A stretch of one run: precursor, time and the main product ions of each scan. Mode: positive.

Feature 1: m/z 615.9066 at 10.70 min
567.2967; 291 | 514.3939; 216 | 513.3943; 669 | 391.1955; 185
293.1347; 734 | 249.1101; 999 | 177.1095; 216 | 149.0932; 346
144.0729; 190 | 133.0831; 318

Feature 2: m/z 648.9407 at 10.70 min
557.4145; 303 | 513.3922; 528 | 337.0999; 634 | 294.1440; 326
293.1367; 619 | 249.1087; 999 | 199.1271; 256 | 177.1050; 339
149.0928; 392 | 133.0843; 391

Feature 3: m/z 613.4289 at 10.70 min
567.2953; 269 | 557.4175; 285 | 514.3964; 190 | 513.3914; 534
293.1358; 999 | 249.1095; 887 | 188.0980; 151 | 177.1087; 301
149.0926; 434 | 133.0828; 366

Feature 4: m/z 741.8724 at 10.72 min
737.5010; 470 | 563.3749; 333 | 557.4263; 296 | 513.3917; 582
447.2946; 320 | 291.2138; 317 | 233.1723; 999 | 175.1294; 876
157.1179; 413 | 117.0875; 620

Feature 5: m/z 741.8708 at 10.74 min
679.4634; 374 | 621.4148; 504 | 513.3933; 487 | 447.2915; 434
291.2141; 380 | 233.1717; 732 | 175.1287; 999 | 157.1189; 428
117.0864; 641 | 115.0717; 415

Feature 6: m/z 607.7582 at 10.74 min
563.3716; 654 | 506.3356; 368 | 505.3298; 748 | 447.2894; 999
389.2472; 746 | 380.2436; 467 | 233.1706; 734 | 186.1208; 385
175.1300; 746 | 117.0859; 861

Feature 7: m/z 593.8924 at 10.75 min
525.3561; 180 | 513.3940; 182 | 295.1870; 354 | 293.1364; 579
277.2119; 999 | 277.1786; 206 | 249.1097; 383 | 199.1648; 255
195.0994; 225 | 149.0926; 274

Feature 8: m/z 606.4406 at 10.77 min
563.3718; 341 | 505.3400; 521 | 447.2932; 999 | 438.2878; 290
409.7651; 240 | 389.2506; 370 | 331.2038; 242 | 233.1698; 245
186.1204; 300 | 175.1284; 545

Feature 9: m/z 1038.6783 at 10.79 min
1038.6779; 999 | 1035.7351; 39 | 1035.6532; 19 | 1034.7225; 120
1033.7180; 33 | 1017.6944; 19 | 559.4318; 30 | 558.4211; 46
557.4163; 25 | 513.3969; 23

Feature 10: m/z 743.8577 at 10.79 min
562.5176; 644 | 544.5081; 462 | 505.3339; 496 | 447.2903; 402
309.2758; 999 | 291.2133; 404 | 233.1726; 641 | 175.1311; 623
157.1168; 431 | 117.0871; 430

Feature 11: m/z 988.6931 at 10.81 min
988.6921; 999 | 971.6675; 175 | 558.4233; 262 | 557.4201; 699
541.2853; 318 | 513.3929; 166 | 277.1255; 162 | 233.0989; 194
177.1081; 151 | 133.0824; 170

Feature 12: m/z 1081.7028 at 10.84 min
1081.7029; 999 | 1079.7291; 49 | 1078.7572; 180 | 1077.7563; 114
1076.7512; 52 | 559.4318; 53 | 558.4223; 73 | 557.4174; 55
177.1119; 46 | 133.0838; 55

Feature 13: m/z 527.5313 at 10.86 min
527.5350; 472 | 525.4753; 247 | 525.4118; 64 | 431.4496; 74
265.1812; 55 | 265.1642; 55 | 245.1967; 47 | 244.1920; 145
243.1915; 999 | 167.1088; 70

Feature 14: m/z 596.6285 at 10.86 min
411.4534; 999 | 295.2594; 330 | 279.2931; 265 | 277.2480; 491
209.1611; 254 | 195.1465; 466 | 183.1419; 803 | 167.1423; 413
153.1240; 406 | 151.1441; 259

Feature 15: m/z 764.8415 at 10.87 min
764.8424; 73 | 453.4393; 250 | 338.1905; 68 | 337.1827; 537
309.3499; 54 | 307.3349; 121 | 284.3316; 167 | 283.3274; 999
187.0773; 133 | 184.1127; 232

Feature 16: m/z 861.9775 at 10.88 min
861.9771; 999 | 860.4664; 11 | 859.9819; 22 | 859.0222; 15
858.0220; 12 | 559.6916; 14 | 558.6915; 26 | 557.6807; 16
234.2152; 11 | 149.1646; 10

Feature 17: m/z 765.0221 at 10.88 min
765.0244; 284 | 557.6849; 81 | 454.5461; 78 | 453.5476; 357
338.2647; 176 | 337.2642; 999 | 293.2775; 72 | 187.1217; 127
184.1576; 219 | 133.1454; 101

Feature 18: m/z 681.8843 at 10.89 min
681.8881; 999 | 679.8699; 80 | 679.8236; 58 | 399.4164; 32
366.3147; 143 | 365.3076; 591 | 338.2646; 102 | 337.2602; 241
177.1929; 34 | 133.1469; 48

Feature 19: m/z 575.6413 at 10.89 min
573.7155; 55 | 573.6747; 61 | 493.5874; 50 | 475.5762; 999
337.2532; 82 | 289.3174; 83 | 227.1679; 69 | 209.1483; 346
193.2119; 54 | 135.1768; 57

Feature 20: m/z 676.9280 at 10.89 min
366.3098; 128 | 365.3059; 999 | 363.4439; 45 | 337.2628; 375
293.2765; 89 | 243.2146; 59 | 149.1679; 58 | 133.1457; 42
118.1423; 42 | 87.0818; 42

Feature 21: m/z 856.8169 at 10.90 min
856.8140; 450 | 839.7841; 246 | 558.5542; 377 | 557.5513; 999
513.5145; 609 | 409.3012; 491 | 277.1911; 256 | 233.1541; 408
145.0801; 220 | 133.1129; 213

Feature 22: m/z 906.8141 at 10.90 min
906.8133; 999 | 905.2712; 21 | 904.7777; 40 | 904.3464; 29
903.8342; 88 | 903.3414; 97 | 902.8431; 46 | 559.5577; 23
558.5623; 18 | 514.5170; 19

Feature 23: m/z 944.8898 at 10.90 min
944.8928; 939 | 927.8573; 268 | 558.5576; 460 | 557.5504; 999
513.5168; 312 | 497.3752; 504 | 233.1552; 332 | 189.1166; 200
177.1514; 189 | 133.1144; 226

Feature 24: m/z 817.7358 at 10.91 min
817.7372; 999 | 815.7097; 15 | 558.5574; 21 | 557.5525; 10
515.5170; 10 | 514.5214; 17 | 513.5101; 17 | 365.2648; 12
233.1554; 14 | 149.1297; 13

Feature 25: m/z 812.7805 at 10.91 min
812.7804; 407 | 795.7476; 278 | 558.5540; 440 | 557.5510; 999
514.5199; 334 | 513.5137; 999 | 365.2648; 774 | 277.1921; 330
233.1553; 574 | 189.1177; 294

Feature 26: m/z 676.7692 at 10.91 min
391.3464; 20 | 366.2253; 69 | 365.2200; 340 | 338.1806; 37
337.1819; 100 | 307.3289; 44 | 284.3301; 99 | 283.3271; 999

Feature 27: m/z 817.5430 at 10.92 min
817.5430; 999 | 815.5281; 7 | 559.4260; 6 | 558.4210; 20
514.3955; 13 | 365.1770; 8 | 234.1025; 7 | 233.0974; 8
189.0736; 7 | 149.0915; 6

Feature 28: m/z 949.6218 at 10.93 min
949.6221; 999 | 947.5634; 24 | 946.6682; 64 | 945.6728; 100
917.5705; 24 | 559.4247; 31 | 558.4197; 53 | 557.4116; 42
514.3939; 33 | 233.0985; 48

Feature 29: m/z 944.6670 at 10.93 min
944.6649; 999 | 927.6412; 223 | 558.4215; 531 | 557.4195; 946
514.3935; 289 | 513.3902; 490 | 497.2631; 435 | 233.1015; 465
177.1075; 275 | 133.0821; 339

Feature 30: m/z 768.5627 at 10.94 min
558.4216; 412 | 557.4197; 821 | 514.3980; 345 | 513.3954; 999
321.1517; 665 | 283.2612; 515 | 233.0998; 559 | 189.0726; 399
149.0926; 336 | 145.0462; 276

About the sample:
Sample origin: Homo sapiens
Mass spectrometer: maXis
Study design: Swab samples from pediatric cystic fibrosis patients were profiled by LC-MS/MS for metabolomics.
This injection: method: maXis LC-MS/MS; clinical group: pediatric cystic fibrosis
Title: Pediatric CF samples
Tags: Cystic fibrosis, pediatric
MassIVE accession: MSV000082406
